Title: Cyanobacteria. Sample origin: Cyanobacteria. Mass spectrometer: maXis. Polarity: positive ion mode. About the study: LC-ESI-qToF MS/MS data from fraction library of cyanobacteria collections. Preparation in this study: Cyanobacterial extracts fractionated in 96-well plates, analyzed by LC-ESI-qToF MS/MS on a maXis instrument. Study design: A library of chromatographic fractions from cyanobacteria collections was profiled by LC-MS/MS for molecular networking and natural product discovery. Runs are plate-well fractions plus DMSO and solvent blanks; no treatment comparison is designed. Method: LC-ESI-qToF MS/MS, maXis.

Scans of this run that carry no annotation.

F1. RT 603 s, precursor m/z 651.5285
158.9672: 9, 173.0813: 8, 261.1048: 7, 309.8539: 8, 353.0699: 7, 383.1265: 7, 482.2561: 9, 482.7282: 7, 519.1332: 7, 585.9369: 9, 648.3951: 8, 649.3938: 9, 649.4561: 19, 651.5270: 100

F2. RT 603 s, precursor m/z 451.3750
108.0902: 8, 191.1104: 9, 226.2170: 7, 226.9524: 7, 240.2643: 8, 250.8772: 8, 268.8542: 7, 314.1816: 7, 339.1046: 7, 385.2408: 11, 394.2344: 7, 413.2628: 69, 414.2712: 12, 451.3756: 100

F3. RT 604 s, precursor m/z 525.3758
184.8854: 2, 270.3127: 2, 292.2003: 1, 308.0980: 1, 423.2292: 1, 456.1764: 1, 456.8483: 1, 490.3497: 1, 521.3807: 2, 522.5952: 47, 523.2414: 1, 523.3843: 1, 523.5971: 25, 525.3760: 100

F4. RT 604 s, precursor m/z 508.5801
170.0938: 6, 200.1008: 7, 254.2798: 7, 258.2762: 6, 278.1325: 7, 306.9048: 7, 317.1202: 6, 332.0936: 7, 350.3439: 7, 381.1892: 7, 439.2689: 11, 471.7548: 7, 477.4868: 7, 508.5807: 100

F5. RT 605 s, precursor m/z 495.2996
156.0474: 21, 226.9500: 60, 268.7075: 16, 294.9317: 24, 312.3222: 21, 318.7811: 16, 362.9364: 20, 409.1406: 21, 463.7770: 29, 471.8094: 21, 492.5513: 20, 493.3821: 17, 493.5268: 18, 495.3055: 100

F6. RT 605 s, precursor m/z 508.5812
172.1116: 4, 177.1163: 4, 257.2636: 4, 263.0417: 5, 270.3220: 5, 271.3209: 6, 275.8936: 4, 307.7945: 5, 337.1509: 6, 341.0799: 6, 424.4630: 6, 492.5652: 5, 503.2234: 4, 508.5810: 100

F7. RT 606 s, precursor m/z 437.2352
169.0496: 9, 252.8740: 7, 267.1572: 7, 300.1020: 7, 301.1753: 7, 311.3137: 8, 320.8637: 7, 332.1738: 6, 365.7897: 7, 395.9007: 7, 406.2357: 8, 435.3364: 7, 435.3677: 7, 437.2367: 100

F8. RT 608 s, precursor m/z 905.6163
200.1753: 8, 226.9489: 20, 227.2040: 6, 237.0145: 5, 255.2331: 7, 359.8636: 4, 362.9227: 4, 427.2807: 5, 430.9185: 4, 634.8695: 5, 770.8564: 7, 902.6680: 8, 903.5550: 5, 905.6184: 100

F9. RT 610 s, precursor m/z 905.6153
158.9648: 13, 226.9491: 27, 227.2016: 16, 244.1020: 8, 294.9420: 11, 343.8528: 8, 362.9300: 11, 494.4259: 9, 499.8898: 8, 566.8843: 10, 634.8755: 13, 695.4583: 8, 903.5745: 13, 905.6146: 100

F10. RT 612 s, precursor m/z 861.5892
158.9649: 6, 200.9494: 5, 252.8801: 5, 320.8737: 4, 405.1170: 4, 430.9149: 7, 443.9283: 4, 456.3042: 6, 456.8510: 6, 525.3513: 4, 695.8680: 4, 857.6255: 11, 859.5358: 20, 861.5881: 100

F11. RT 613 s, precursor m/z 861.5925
158.9636: 3, 199.1679: 3, 200.1695: 2, 226.9502: 4, 227.2005: 4, 257.1484: 2, 320.8598: 2, 455.2843: 2, 689.4442: 2, 857.6086: 2, 857.6497: 3, 858.6358: 3, 859.5337: 9, 861.5898: 100

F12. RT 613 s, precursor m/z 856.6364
199.1681: 78, 200.1746: 21, 226.9519: 45, 227.1996: 69, 228.2011: 13, 264.9753: 11, 291.2361: 10, 455.2673: 11, 498.9192: 12, 510.4456: 10, 719.8703: 17, 786.2124: 10, 854.5954: 17, 856.6352: 100

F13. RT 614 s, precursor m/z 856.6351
171.1357: 100, 199.1679: 92, 226.9518: 69, 227.1983: 99, 228.2030: 55, 247.2023: 44, 254.2202: 31, 255.2313: 34, 691.4689: 28, 853.4792: 38, 854.5841: 34, 854.6327: 43, 854.6718: 35, 856.6324: 62

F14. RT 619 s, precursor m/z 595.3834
215.0235: 10, 241.1451: 10, 287.1436: 9, 296.3354: 9, 388.8511: 15, 392.9445: 9, 393.0550: 9, 459.0428: 9, 496.4206: 9, 502.0326: 9, 509.2669: 8, 525.2913: 19, 593.3318: 12, 595.3826: 100

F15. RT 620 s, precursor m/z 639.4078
109.1109: 11, 188.1017: 12, 237.0182: 10, 255.2346: 10, 267.3004: 11, 276.1185: 12, 283.2623: 39, 284.2661: 26, 311.2952: 15, 569.3065: 13, 636.5504: 16, 637.3487: 10, 637.3841: 14, 639.4088: 100

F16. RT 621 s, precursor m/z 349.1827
129.9948: 8, 154.9057: 6, 160.1324: 6, 227.1969: 7, 230.0195: 6, 233.1270: 7, 261.1305: 6, 307.2633: 5, 310.0956: 5, 318.6671: 5, 347.1325: 4, 349.1832: 100

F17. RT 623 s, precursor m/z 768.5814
158.9648: 16, 171.1389: 7, 199.1690: 99, 226.9490: 39, 227.2007: 79, 228.2050: 10, 362.9241: 8, 430.9151: 11, 498.9017: 13, 567.9016: 8, 601.4000: 10, 631.8281: 10, 765.5433: 10, 768.5826: 100

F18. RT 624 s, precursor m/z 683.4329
158.9570: 7, 296.1527: 7, 311.2964: 7, 319.9044: 8, 346.0776: 8, 356.1015: 8, 362.9359: 9, 475.4485: 7, 481.2946: 7, 515.8141: 8, 613.3419: 14, 679.4973: 7, 681.5320: 11, 683.4326: 100

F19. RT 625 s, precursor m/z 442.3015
211.1166: 50, 238.9086: 38, 280.0505: 45, 299.9426: 40, 304.9753: 46, 306.9701: 50, 308.8875: 45, 328.1371: 45, 356.1728: 71, 371.1602: 42, 402.3048: 45, 409.3654: 48, 439.2622: 43, 442.2984: 100

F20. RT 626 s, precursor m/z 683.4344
135.0046: 9, 158.9669: 11, 197.9720: 8, 226.9518: 13, 261.0368: 10, 341.3543: 13, 398.2271: 9, 463.3103: 9, 609.3427: 9, 613.3330: 10, 615.3512: 8, 617.4364: 9, 663.4650: 10, 683.4293: 100

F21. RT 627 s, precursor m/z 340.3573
106.1397: 4, 184.8864: 4, 210.1281: 4, 340.3556: 100

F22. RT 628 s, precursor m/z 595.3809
132.9847: 9, 183.0642: 7, 184.8942: 7, 226.9586: 8, 238.8970: 7, 388.8474: 10, 461.2666: 7, 461.7540: 7, 505.2390: 7, 525.2825: 11, 526.2919: 12, 588.7502: 7, 592.4606: 14, 595.3801: 100

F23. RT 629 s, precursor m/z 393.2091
90.9744: 5, 139.1129: 6, 159.9980: 6, 170.9959: 6, 193.9857: 5, 207.1268: 6, 226.9547: 4, 310.3052: 6, 325.0806: 5, 333.2956: 5, 349.3072: 6, 391.3124: 6, 393.2097: 100

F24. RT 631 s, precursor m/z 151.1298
106.0638: 31, 116.9729: 26, 120.0780: 25, 120.1018: 30, 121.0838: 27, 133.0833: 27, 134.0966: 52, 135.1027: 100, 135.1276: 22, 136.1053: 31, 151.1291: 53

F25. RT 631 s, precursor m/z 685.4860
189.0553: 1, 226.9495: 2, 227.1971: 1, 227.2181: 1, 228.1962: 1, 337.3040: 1, 344.1998: 1, 513.3388: 1, 621.4779: 1, 681.5303: 2, 682.4338: 2, 682.5435: 2, 683.4324: 20, 685.4855: 100

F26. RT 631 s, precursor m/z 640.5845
129.9887: 16, 226.9490: 20, 247.1025: 15, 255.2340: 15, 256.2300: 18, 283.2612: 100, 284.2634: 46, 311.2932: 35, 569.3024: 21, 637.3815: 16, 638.3785: 17, 638.4417: 14, 638.6160: 14, 640.5864: 70

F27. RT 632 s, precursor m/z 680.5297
128.9531: 12, 199.1684: 54, 200.1714: 19, 227.2000: 67, 228.2054: 22, 243.9465: 17, 263.1659: 14, 291.1601: 12, 404.9245: 14, 613.3457: 17, 677.4115: 14, 677.4879: 29, 678.4824: 38, 680.5269: 100

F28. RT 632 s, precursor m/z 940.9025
158.9673: 16, 226.9519: 44, 362.9207: 12, 430.9231: 11, 459.0460: 10, 522.5370: 11, 522.5942: 100, 523.5946: 53, 524.6068: 16, 525.6157: 14, 634.8761: 14, 681.4423: 10, 871.2676: 11, 895.5203: 11

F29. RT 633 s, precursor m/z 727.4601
147.1193: 8, 164.9203: 8, 184.8863: 10, 312.2659: 8, 345.0906: 9, 456.8327: 9, 488.7647: 8, 524.8087: 9, 524.8519: 8, 657.3610: 11, 685.4440: 15, 723.5707: 10, 725.6440: 8, 727.4579: 100

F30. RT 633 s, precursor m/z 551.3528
122.0980: 10, 129.9882: 9, 270.2858: 11, 296.3010: 9, 298.3483: 9, 301.0370: 9, 478.4880: 9, 481.2687: 11, 492.5485: 13, 493.2587: 9, 503.3347: 9, 528.4763: 10, 548.5198: 9, 551.3560: 100

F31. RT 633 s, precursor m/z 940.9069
158.9591: 7, 226.9505: 30, 248.9049: 8, 265.9648: 19, 294.9388: 7, 344.7949: 7, 362.9283: 11, 430.9153: 9, 441.3009: 8, 468.9969: 7, 522.5944: 100, 523.5998: 47, 524.5924: 11, 601.0507: 7

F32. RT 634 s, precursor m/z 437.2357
167.1065: 8, 178.9779: 7, 180.0018: 7, 185.8889: 7, 226.9454: 6, 286.3040: 7, 315.1581: 7, 321.8742: 7, 351.2030: 7, 367.9701: 8, 417.2849: 7, 435.2153: 8, 435.2631: 8, 437.2343: 100

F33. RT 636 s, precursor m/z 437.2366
165.0111: 6, 182.8971: 8, 184.8871: 13, 238.9029: 7, 248.3085: 8, 320.8596: 6, 325.1378: 6, 350.9977: 7, 356.3839: 7, 371.1700: 8, 417.7116: 7, 435.2570: 8, 435.2933: 9, 437.2348: 100

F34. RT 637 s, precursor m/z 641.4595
158.0732: 1, 177.0875: 2, 255.2336: 1, 283.2625: 4, 284.2614: 1, 312.3003: 1, 431.9137: 1, 441.2864: 2, 570.3081: 1, 624.4971: 1, 638.5125: 1, 639.4083: 12, 639.5877: 1, 641.4612: 100

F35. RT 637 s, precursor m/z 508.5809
243.1179: 4, 256.2988: 6, 261.1218: 4, 271.3148: 4, 282.3178: 4, 284.8248: 4, 287.1471: 4, 304.9871: 4, 421.2207: 7, 439.2576: 4, 441.2981: 19, 442.2966: 7, 506.5522: 4, 508.5826: 100

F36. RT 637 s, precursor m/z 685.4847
142.9396: 9, 226.9479: 13, 271.0855: 8, 276.1982: 8, 413.0924: 8, 430.9271: 11, 441.3039: 10, 455.3194: 8, 468.2395: 8, 574.3096: 8, 615.3419: 9, 682.3537: 9, 683.4329: 100, 685.4885: 48

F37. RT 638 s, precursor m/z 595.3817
158.9603: 11, 184.8883: 15, 209.1141: 9, 223.0767: 8, 226.9517: 13, 296.2945: 8, 362.9171: 10, 388.8541: 9, 424.3571: 8, 456.8303: 10, 525.2904: 22, 528.3081: 9, 593.3853: 11, 595.3798: 100

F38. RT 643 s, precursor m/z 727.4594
173.0899: 13, 226.9453: 10, 252.8745: 13, 320.8673: 14, 340.9335: 9, 405.0980: 10, 409.2949: 13, 456.8323: 14, 617.3855: 9, 685.4368: 41, 686.4435: 12, 725.4763: 10, 725.5256: 10, 727.4606: 100

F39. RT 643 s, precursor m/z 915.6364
158.9601: 13, 213.0769: 10, 226.9531: 21, 227.9575: 15, 283.0441: 10, 291.9427: 12, 417.2103: 13, 480.5375: 15, 494.5668: 100, 495.5727: 31, 593.7504: 11, 674.4080: 11, 701.4356: 10, 915.6469: 34

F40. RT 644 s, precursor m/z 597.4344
226.9522: 5, 243.1217: 3, 257.1522: 2, 274.1908: 2, 319.2298: 2, 323.9267: 2, 362.9210: 3, 363.9274: 2, 391.9156: 2, 398.2729: 2, 425.2869: 2, 581.4719: 2, 595.3792: 18, 597.4339: 100

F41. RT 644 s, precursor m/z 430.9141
90.9794: 8, 109.9588: 10, 158.9681: 19, 179.0048: 8, 226.9529: 100, 227.9534: 8, 311.2895: 7, 397.2343: 7, 428.1043: 7, 428.2390: 7, 428.2966: 7, 429.2363: 12, 429.2607: 19, 429.3182: 14

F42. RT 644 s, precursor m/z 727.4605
252.8808: 11, 287.1168: 9, 299.1964: 8, 306.8912: 8, 311.2498: 12, 320.8633: 11, 406.2082: 10, 414.2379: 9, 453.9529: 8, 639.8997: 9, 685.4311: 30, 686.4491: 12, 688.4395: 9, 727.4583: 100

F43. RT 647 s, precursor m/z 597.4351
137.1310: 10, 215.0783: 8, 226.9531: 35, 245.0955: 8, 272.3056: 9, 294.9411: 11, 362.9274: 14, 374.8787: 8, 393.2089: 9, 417.2408: 10, 430.9173: 8, 595.3834: 100, 595.5704: 10, 597.4302: 79

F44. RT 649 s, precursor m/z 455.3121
124.0734: 4, 128.9533: 4, 189.9295: 4, 231.9347: 4, 252.8961: 5, 254.2843: 5, 315.1632: 5, 358.1975: 4, 415.1047: 4, 435.3571: 7, 452.3762: 5, 453.3779: 7, 453.7869: 6, 455.3121: 100

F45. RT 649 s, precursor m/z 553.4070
123.0987: 2, 186.0817: 2, 265.9711: 4, 273.1335: 3, 379.1795: 3, 486.4708: 2, 511.2983: 3, 529.1585: 2, 550.5727: 3, 550.6342: 6, 551.3528: 18, 551.6309: 7, 551.8242: 3, 553.4061: 100

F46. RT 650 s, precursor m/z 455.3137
175.0165: 6, 191.0939: 3, 199.1699: 3, 216.9387: 4, 231.7827: 3, 255.2909: 3, 267.1208: 3, 316.9889: 3, 329.1765: 3, 388.8641: 4, 451.0766: 4, 453.2650: 3, 453.3091: 4, 455.3125: 100

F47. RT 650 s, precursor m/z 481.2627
141.1600: 10, 199.0912: 8, 252.9969: 9, 254.2806: 10, 256.2711: 7, 256.3095: 7, 288.9770: 9, 438.0181: 7, 441.2965: 64, 442.3048: 52, 462.9557: 7, 479.2474: 12, 479.3845: 13, 481.2594: 100

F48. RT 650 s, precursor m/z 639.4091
127.0391: 6, 226.9500: 7, 283.2605: 19, 284.2641: 5, 285.2875: 6, 319.2216: 5, 320.2003: 6, 404.9042: 6, 532.2339: 6, 575.0472: 6, 586.3706: 5, 614.3406: 6, 637.6603: 7, 639.4084: 100

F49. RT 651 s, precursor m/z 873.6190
158.9639: 19, 226.9489: 69, 438.5005: 82, 439.5009: 24, 441.2962: 66, 442.2973: 18, 455.3112: 52, 566.8822: 16, 741.4713: 100, 742.4731: 35, 743.4967: 24, 853.6075: 17, 871.6119: 49, 873.6254: 27

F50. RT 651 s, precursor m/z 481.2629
144.0763: 6, 156.0746: 5, 156.1443: 5, 188.1067: 5, 237.2413: 5, 256.2603: 5, 345.9076: 6, 439.2977: 5, 441.2934: 39, 442.2957: 12, 473.8056: 5, 478.3011: 5, 479.2389: 6, 481.2599: 100

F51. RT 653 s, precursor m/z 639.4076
226.9546: 13, 283.2610: 24, 284.2614: 10, 299.1371: 9, 311.3000: 9, 362.9211: 12, 430.9179: 13, 431.9167: 10, 433.9832: 8, 513.2622: 9, 569.3188: 9, 570.3230: 12, 637.3406: 10, 639.4078: 100

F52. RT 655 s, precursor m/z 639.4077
129.9835: 10, 158.9654: 23, 220.1724: 10, 226.9497: 13, 256.2363: 9, 265.9623: 17, 283.2580: 12, 284.2646: 18, 437.1440: 15, 451.1952: 10, 498.9145: 10, 569.3161: 11, 606.3998: 14, 639.4039: 100

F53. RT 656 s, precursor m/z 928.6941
158.9646: 5, 226.9480: 13, 227.1999: 100, 228.2003: 16, 255.2332: 11, 265.9612: 6, 271.2273: 6, 494.5625: 66, 495.5695: 16, 498.9149: 5, 508.5746: 9, 548.8413: 5, 860.5585: 5, 928.6924: 34

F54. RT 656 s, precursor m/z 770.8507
158.9660: 24, 226.9519: 50, 254.2207: 13, 265.9636: 15, 304.7744: 13, 362.9248: 32, 365.1731: 12, 430.9160: 48, 498.9043: 24, 566.8799: 16, 634.8792: 22, 767.4470: 12, 767.6050: 100, 768.6113: 48

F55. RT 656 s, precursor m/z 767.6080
158.9648: 10, 226.9507: 70, 362.9235: 19, 376.0813: 8, 430.9095: 19, 480.5188: 8, 494.5678: 11, 498.8979: 20, 566.8836: 15, 634.8804: 10, 753.6539: 8, 765.4388: 9, 765.5285: 9, 767.6088: 100

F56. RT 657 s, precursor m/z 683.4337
107.9622: 5, 150.1306: 6, 186.1226: 5, 226.9531: 8, 249.1450: 5, 320.8604: 5, 614.3305: 7, 622.9956: 6, 679.4553: 6, 680.5217: 6, 680.5659: 8, 681.4214: 9, 681.5236: 8, 683.4344: 100

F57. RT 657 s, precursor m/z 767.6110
129.9865: 6, 156.0950: 7, 158.9640: 12, 226.9537: 51, 291.8880: 8, 362.9278: 11, 430.9145: 20, 496.8551: 6, 498.9080: 23, 631.3592: 6, 634.8751: 10, 763.9840: 7, 765.4949: 11, 767.6129: 100

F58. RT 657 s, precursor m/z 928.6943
145.1011: 7, 226.9519: 27, 227.1984: 23, 228.2006: 10, 243.9408: 10, 255.2312: 11, 430.9048: 10, 438.5045: 9, 494.5650: 100, 495.5661: 26, 496.5730: 10, 523.5974: 9, 795.9485: 8, 928.6948: 21

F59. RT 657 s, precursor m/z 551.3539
101.9760: 10, 117.1410: 10, 156.0726: 11, 226.2416: 11, 265.9746: 10, 349.2853: 11, 473.9586: 12, 477.2878: 10, 481.2655: 24, 482.2575: 14, 492.5470: 18, 493.5672: 10, 504.2333: 10, 551.3560: 100

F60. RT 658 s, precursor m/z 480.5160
127.1526: 12, 228.2324: 13, 242.2806: 11, 243.9408: 10, 254.1449: 11, 257.2766: 11, 325.0577: 9, 361.2327: 9, 433.3499: 9, 435.2413: 11, 441.2939: 35, 442.2942: 14, 476.7966: 13, 480.5105: 100
